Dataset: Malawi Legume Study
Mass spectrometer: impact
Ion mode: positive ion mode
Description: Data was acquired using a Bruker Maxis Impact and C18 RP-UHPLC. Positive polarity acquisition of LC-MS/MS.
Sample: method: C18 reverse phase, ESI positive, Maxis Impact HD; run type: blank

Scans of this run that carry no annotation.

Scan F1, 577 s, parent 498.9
91.0(34)
132.9(11)
134.0(6)
159.0(40)
165.9(13)
184.9(7)
187.0(6)
190.9(10)
208.0(7)
226.9(15)
227.0(100)
228.0(8)
252.9(15)
291.7(8)
294.9(5)
327.9(8)
362.9(22)
379.0(8)
463.8(9)
496.3(7)
497.0(6)
497.4(5)

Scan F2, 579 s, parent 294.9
91.0(100)
92.0(8)
158.0(5)
159.0(81)
206.2(5)
227.0(59)
228.0(3)
229.0(3)
251.2(4)
293.2(4)
295.1(4)

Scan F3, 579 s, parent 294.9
91.0(100)
92.0(3)
137.1(4)
146.1(3)
159.0(48)
160.0(5)
167.1(4)
170.3(3)
177.0(4)
179.1(4)
179.1(5)
191.0(4)
205.0(3)
214.1(4)
227.0(69)
227.0(3)
228.0(2)
231.0(4)
255.0(4)
277.1(3)
295.1(4)

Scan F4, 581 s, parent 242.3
85.1(5)
91.0(29)
104.0(5)
107.0(5)
107.9(4)
108.0(6)
157.0(6)
159.0(6)
175.0(7)
184.9(4)
198.1(6)
242.3(100)

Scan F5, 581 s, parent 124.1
82.1(1)
83.1(2)
107.1(1)
121.0(1)
124.0(9)
124.0(1)
124.1(100)

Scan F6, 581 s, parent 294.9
78.9(3)
91.0(100)
92.0(4)
92.7(2)
93.0(3)
159.0(59)
168.1(2)
179.1(3)
182.1(4)
189.1(4)
203.4(2)
221.1(2)
226.9(2)
227.0(50)
228.0(3)
295.1(5)
295.2(4)

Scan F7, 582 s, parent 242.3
91.0(11)
107.0(9)
108.0(17)
114.0(6)
133.4(6)
173.0(5)
182.1(5)
200.2(9)
215.9(8)
216.1(5)
225.1(4)
240.5(8)
242.1(4)
242.2(9)
242.3(100)

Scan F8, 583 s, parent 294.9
91.0(100)
92.0(2)
116.0(3)
157.0(6)
159.0(63)
160.0(5)
173.1(3)
224.1(3)
224.9(3)
227.0(58)
235.1(3)
237.1(3)
295.0(3)
295.1(2)
295.2(3)
295.2(4)

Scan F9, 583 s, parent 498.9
91.0(27)
101.1(7)
153.1(4)
159.0(41)
160.0(5)
161.0(10)
165.9(6)
170.0(5)
184.9(13)
185.9(5)
226.9(8)
227.0(100)
228.0(5)
229.0(8)
282.1(7)
294.9(9)
362.9(17)
365.0(5)
365.2(7)
372.3(5)
459.1(5)
497.0(6)

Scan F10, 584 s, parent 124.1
83.1(1)
101.0(1)
106.3(2)
107.1(2)
124.0(5)
124.0(2)
124.1(100)

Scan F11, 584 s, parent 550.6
176.0(3)
201.0(3)
216.9(7)
229.0(3)
243.9(3)
246.1(4)
268.3(3)
297.3(3)
298.3(6)
299.4(5)
310.9(3)
351.0(3)
387.0(3)
481.2(3)
483.2(3)
530.3(3)
534.9(3)
548.4(3)
550.3(5)
550.6(5)
550.6(100)
551.0(3)

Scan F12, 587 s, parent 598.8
89.1(9)
91.0(45)
123.1(7)
159.0(39)
162.0(7)
171.1(7)
185.9(7)
226.9(10)
227.0(100)
258.9(8)
294.9(17)
309.9(7)
340.0(7)
346.8(7)
362.9(67)
430.9(11)
465.0(11)
467.0(7)
504.9(10)
533.0(7)
595.4(10)
596.6(13)

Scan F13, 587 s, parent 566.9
91.0(15)
159.0(22)
175.0(6)
194.9(7)
227.0(100)
228.0(7)
252.9(7)
264.3(6)
284.8(5)
287.0(5)
301.3(6)
310.3(9)
336.9(5)
342.9(6)
362.9(56)
429.0(6)
430.9(8)
430.9(6)
431.9(5)
500.4(6)
564.6(10)
567.3(9)

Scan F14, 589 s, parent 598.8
91.0(24)
159.0(25)
160.0(5)
176.0(4)
227.0(100)
228.0(6)
236.0(5)
257.0(5)
294.9(9)
295.9(8)
313.9(5)
350.8(4)
352.8(4)
362.9(31)
363.9(4)
394.8(4)
394.9(6)
395.1(4)
430.9(6)
450.2(4)
557.0(5)
596.3(5)

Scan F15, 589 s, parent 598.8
91.0(25)
148.0(6)
159.0(42)
184.9(4)
201.0(6)
227.0(100)
228.0(6)
258.9(5)
259.9(5)
261.0(5)
268.9(8)
271.0(8)
294.9(19)
327.0(4)
335.0(5)
343.9(5)
362.9(23)
391.0(4)
419.0(5)
464.8(5)
555.0(5)
595.5(7)

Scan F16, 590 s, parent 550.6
81.0(6)
91.0(4)
107.0(4)
182.9(3)
195.1(3)
201.0(3)
213.0(3)
216.1(3)
216.9(4)
219.0(2)
251.0(3)
276.9(3)
298.4(6)
299.3(4)
300.2(3)
316.9(3)
323.1(3)
392.5(3)
396.9(3)
444.0(2)
498.6(3)
550.6(100)

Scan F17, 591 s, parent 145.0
104.1(1)
117.0(1)
122.0(100)
123.0(2)
124.0(4)
132.0(12)
134.0(1)
145.0(26)

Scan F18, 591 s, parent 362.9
91.0(89)
92.7(2)
109.0(2)
122.0(3)
159.0(87)
161.0(4)
161.3(4)
227.0(100)
227.0(2)
228.0(7)
229.3(2)
235.9(4)
295.9(4)
296.9(3)
361.1(7)
361.2(3)
363.1(2)
363.2(3)

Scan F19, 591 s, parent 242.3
86.1(8)
91.0(10)
107.0(6)
108.0(12)
118.1(5)
134.0(9)
142.2(7)
160.1(5)
184.9(10)
203.2(7)
225.4(8)
242.2(10)
242.3(100)

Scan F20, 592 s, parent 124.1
83.1(3)
106.0(1)
108.1(1)
116.0(1)
123.9(1)
124.0(6)
124.0(1)
124.1(100)

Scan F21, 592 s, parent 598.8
91.0(9)
91.0(18)
159.0(37)
182.9(7)
201.0(12)
205.0(7)
227.0(100)
228.0(6)
263.0(10)
277.2(7)
294.9(16)
295.1(7)
299.1(6)
325.0(7)
325.2(6)
336.9(7)
350.8(7)
362.9(67)
430.9(14)
516.8(7)
557.0(10)
598.5(7)

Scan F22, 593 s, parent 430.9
91.0(3)
91.0(24)
128.9(1)
151.1(1)
159.0(21)
160.0(1)
162.0(1)
184.9(3)
197.0(1)
216.9(1)
224.3(1)
226.8(1)
226.9(1)
227.0(100)
227.0(1)
228.0(3)
261.0(1)
294.9(2)
360.9(2)
362.9(2)
429.3(2)
429.3(3)

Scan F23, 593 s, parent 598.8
91.0(12)
133.0(6)
145.1(7)
159.0(32)
201.0(13)
227.0(100)
227.9(6)
228.0(10)
229.0(7)
250.8(6)
257.0(6)
258.2(5)
294.9(8)
327.0(6)
362.9(15)
377.0(6)
460.9(5)
461.0(6)
529.0(6)
596.6(5)
597.3(7)
599.0(5)

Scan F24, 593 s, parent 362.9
91.0(63)
159.0(53)
160.0(5)
161.0(2)
208.9(2)
226.9(5)
227.0(100)
228.0(2)
231.0(2)
241.0(2)
243.1(2)
261.1(1)
294.7(3)
294.9(2)
295.0(2)
296.9(2)
297.1(2)
317.0(2)
323.0(3)
345.0(1)
361.1(7)
363.3(2)

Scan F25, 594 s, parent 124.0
82.1(1)
83.1(2)
84.1(2)
97.1(1)
98.9(2)
116.0(1)
124.0(8)
124.0(2)
124.1(100)

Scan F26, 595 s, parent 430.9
91.0(20)
93.0(2)
137.7(4)
159.0(35)
163.0(2)
170.0(2)
199.0(3)
226.9(2)
227.0(100)
228.0(3)
252.9(2)
263.0(2)
294.9(6)
362.9(4)
363.0(2)
365.2(2)
365.3(4)
372.2(2)
375.3(2)
391.0(2)
429.3(4)
431.3(2)

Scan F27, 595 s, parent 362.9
83.0(2)
90.8(2)
91.0(57)
92.0(3)
92.4(3)
158.9(3)
159.0(62)
186.9(2)
195.1(2)
220.1(3)
223.0(2)
227.0(100)
228.0(3)
230.8(2)
305.2(3)
343.2(2)
360.2(2)
361.1(4)
361.4(2)
363.2(2)
363.2(4)

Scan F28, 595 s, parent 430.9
91.0(20)
158.9(2)
159.0(23)
162.0(1)
184.9(2)
226.8(1)
227.0(100)
227.2(1)
227.9(2)
228.0(5)
228.1(1)
229.0(2)
294.9(2)
297.0(2)
305.0(1)
317.0(2)
362.9(3)
371.2(1)
387.1(2)
429.3(1)
431.2(2)
431.2(1)

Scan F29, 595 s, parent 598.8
91.0(18)
147.0(4)
159.0(15)
175.2(7)
180.0(3)
191.0(4)
227.0(100)
249.1(7)
257.0(5)
294.9(13)
295.9(4)
313.0(5)
362.9(26)
424.2(4)
430.9(17)
431.2(5)
433.0(4)
436.9(8)
462.0(4)
465.0(5)
531.0(4)
596.4(4)

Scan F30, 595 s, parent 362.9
81.0(2)
91.0(83)
92.7(2)
93.0(5)
109.0(3)
148.0(3)
159.0(58)
161.0(3)
202.9(3)
227.0(100)
228.0(6)
270.1(2)
294.9(6)
305.2(2)
341.0(4)
347.1(3)
361.1(5)
361.2(3)
361.3(2)

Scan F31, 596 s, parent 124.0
82.1(1)
83.0(1)
83.1(2)
97.1(1)
107.1(1)
124.0(11)
124.1(100)
124.3(1)

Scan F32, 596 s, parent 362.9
91.0(91)
91.0(4)
91.1(3)
92.0(2)
124.8(2)
130.0(2)
158.8(3)
159.0(45)
160.0(5)
161.0(3)
166.6(4)
184.9(2)
186.2(3)
226.9(2)
227.0(100)
229.0(3)
236.0(3)
295.0(2)
323.0(2)
346.0(2)
361.2(11)
363.2(4)

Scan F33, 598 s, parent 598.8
91.0(15)
123.3(7)
158.8(5)
159.0(33)
227.0(100)
235.1(5)
294.9(5)
305.0(8)
317.1(5)
362.9(6)
362.9(43)
363.9(8)
364.9(5)
393.0(5)
395.1(5)
404.9(6)
430.9(10)
434.4(6)
434.7(5)
435.9(5)
595.4(7)
598.6(5)

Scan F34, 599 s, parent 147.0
120.0(3)
122.0(6)
123.0(2)
124.0(100)
125.0(1)
132.0(1)
132.1(2)
133.0(3)
134.0(12)
147.0(26)
147.1(1)

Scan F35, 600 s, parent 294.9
91.0(100)
93.0(3)
93.1(2)
109.0(2)
127.1(3)
131.0(2)
133.0(4)
159.0(90)
160.0(2)
178.0(3)
179.1(2)
204.2(2)
226.9(4)
227.0(54)
227.9(2)
228.0(3)
253.3(3)
254.3(3)
279.2(2)
293.1(2)
295.1(2)
295.2(4)

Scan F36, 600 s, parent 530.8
91.0(30)
148.0(3)
159.0(31)
201.0(4)
227.0(100)
228.0(4)
229.0(6)
231.0(2)
236.4(3)
241.0(3)
284.8(3)
294.9(3)
326.9(3)
362.9(4)
397.0(2)
449.0(2)
461.0(4)
465.0(3)
467.0(4)
467.2(2)
487.0(3)
530.8(3)

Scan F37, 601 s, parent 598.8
91.0(41)
133.0(8)
159.0(49)
163.0(7)
168.0(8)
184.9(7)
189.0(6)
201.0(16)
223.9(8)
226.9(7)
227.0(100)
269.0(8)
294.9(17)
307.0(9)
331.2(10)
362.9(42)
430.9(7)
430.9(12)
461.9(7)
513.0(7)
596.4(8)
598.6(7)

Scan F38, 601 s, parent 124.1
76.0(1)
83.1(2)
84.1(1)
116.4(1)
124.0(7)
124.1(3)
124.1(100)

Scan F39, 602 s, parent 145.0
85.0(1)
110.7(1)
121.8(1)
121.9(1)
122.0(100)
123.0(2)
124.0(4)
132.0(11)
145.0(21)

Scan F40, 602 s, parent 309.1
81.0(5)
81.8(5)
91.0(6)
91.0(6)
109.0(5)
123.1(11)
151.2(5)
159.0(8)
169.1(7)
173.0(6)
175.0(7)
181.1(5)
241.0(6)
241.0(9)
242.1(4)
307.1(7)
309.1(100)
309.3(6)

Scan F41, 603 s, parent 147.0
105.7(2)
120.0(2)
122.0(9)
123.0(5)
123.9(2)
124.0(100)
125.0(2)
132.0(3)
134.0(15)
137.3(3)
147.0(20)
147.1(2)

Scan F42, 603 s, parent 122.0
121.1(9)
121.1(8)
122.0(14)
122.0(100)
122.1(28)

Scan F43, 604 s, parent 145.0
108.7(1)
118.0(3)
122.0(100)
123.0(3)
124.0(4)
132.0(10)
145.0(33)

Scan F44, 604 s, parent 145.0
118.0(2)
122.0(100)
123.0(1)
124.0(7)
132.0(12)
145.0(2)
145.0(26)

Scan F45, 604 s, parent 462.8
91.0(30)
159.0(55)
160.0(4)
163.0(3)
170.9(3)
174.1(5)
184.9(3)
190.0(3)
192.9(4)
200.1(3)
226.4(4)
226.9(3)
227.0(100)
228.0(3)
239.9(4)
241.0(5)
259.0(4)
295.1(4)
325.0(4)
326.9(3)
331.8(3)
337.1(6)

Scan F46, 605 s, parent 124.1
83.1(4)
84.1(1)
107.1(1)
108.1(1)
124.0(3)
124.0(1)
124.1(100)

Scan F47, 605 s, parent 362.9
91.0(3)
91.0(77)
109.0(3)
159.0(54)
175.0(3)
177.0(3)
227.0(100)
228.0(4)
294.9(3)
295.1(1)
297.0(1)
302.2(2)
361.2(5)
361.3(1)
363.2(2)

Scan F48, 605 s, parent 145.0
87.8(1)
104.0(1)
122.0(100)
123.0(4)
124.0(5)
132.0(11)
143.0(1)
145.0(26)

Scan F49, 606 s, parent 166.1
81.0(5)
82.1(5)
83.1(5)
123.1(6)
124.1(29)
125.1(7)
148.1(17)
148.1(4)
166.1(100)
166.1(9)

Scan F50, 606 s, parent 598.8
91.0(16)
133.0(5)
137.1(4)
159.0(40)
200.0(4)
201.0(8)
226.9(6)
227.0(100)
227.9(4)
242.9(4)
258.0(5)
293.0(5)
294.9(14)
302.8(5)
362.9(42)
394.9(6)
430.9(18)
533.7(5)
535.0(5)
596.4(7)
596.4(5)
598.5(4)

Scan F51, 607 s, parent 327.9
91.0(100)
97.1(5)
109.0(10)
159.0(41)
186.2(3)
190.9(10)
191.0(3)
193.1(4)
197.1(3)
233.9(7)
258.9(5)
261.0(4)
267.3(3)
277.0(6)
280.9(3)
287.0(3)
301.2(3)

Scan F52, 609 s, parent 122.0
82.9(6)
106.0(7)
122.0(100)
122.1(6)
122.1(8)

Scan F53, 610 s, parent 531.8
91.0(12)
109.0(3)
133.0(3)
137.0(4)
159.0(38)
163.0(3)
187.0(3)
196.9(3)
201.0(4)
219.0(3)
226.9(4)
227.0(100)
229.0(5)
273.2(3)
294.9(5)
296.0(3)
323.2(3)
362.9(4)
371.2(2)
423.0(3)
530.3(3)
531.5(3)

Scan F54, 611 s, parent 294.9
91.0(100)
140.1(2)
158.0(2)
159.0(80)
180.0(2)
226.5(1)
227.0(71)
227.0(2)
227.3(2)
227.5(2)
228.0(4)
229.1(1)
229.1(3)
255.1(1)
261.1(2)
295.1(3)
295.2(6)
295.2(3)

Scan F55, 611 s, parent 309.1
81.0(5)
159.0(5)
173.0(8)
174.0(7)
208.0(5)
209.1(6)
221.1(4)
241.0(14)
241.0(5)
242.9(5)
249.1(7)
251.1(4)
264.0(7)
307.1(11)
307.2(4)
307.2(8)
308.9(5)
309.1(100)
309.2(8)

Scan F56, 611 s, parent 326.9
91.0(100)
116.0(3)
117.0(3)
121.0(3)
123.0(3)
159.0(54)
161.0(3)
172.0(3)
190.8(3)
190.9(16)
191.9(4)
209.9(4)
210.9(5)
238.9(3)
261.9(6)
263.9(3)
279.9(7)
287.0(4)
325.1(2)
325.2(3)
326.9(4)
327.1(3)

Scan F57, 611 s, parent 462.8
91.0(75)
158.9(5)
159.0(100)
191.1(5)
226.2(5)
227.0(76)
228.0(7)
260.1(7)
264.0(6)
269.0(4)
294.9(6)
300.9(5)
327.0(4)
327.0(5)
327.9(4)
328.9(5)
329.0(6)
329.2(5)
393.0(9)
419.1(5)
423.0(4)
460.3(7)

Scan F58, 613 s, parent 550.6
79.0(2)
108.0(3)
116.0(2)
176.0(3)
211.0(3)
216.9(3)
218.2(2)
227.0(9)
277.0(2)
284.8(2)
296.3(4)
298.4(12)
353.9(2)
366.0(3)
366.1(2)
417.0(3)
417.2(3)
483.0(3)
521.7(3)
530.0(3)
550.5(3)
550.6(100)

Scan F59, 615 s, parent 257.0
91.0(100)
107.1(9)
109.1(11)
201.0(6)
212.1(8)
257.1(6)
257.1(31)

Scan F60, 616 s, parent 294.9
90.9(1)
91.0(100)
92.0(2)
92.8(1)
93.0(2)
97.1(1)
109.0(1)
109.0(3)
149.0(2)
159.0(82)
159.0(2)
161.2(1)
172.1(2)
215.1(2)
227.0(48)
229.7(2)
253.0(2)
277.2(2)
293.1(2)
295.0(2)
295.2(2)
295.2(2)
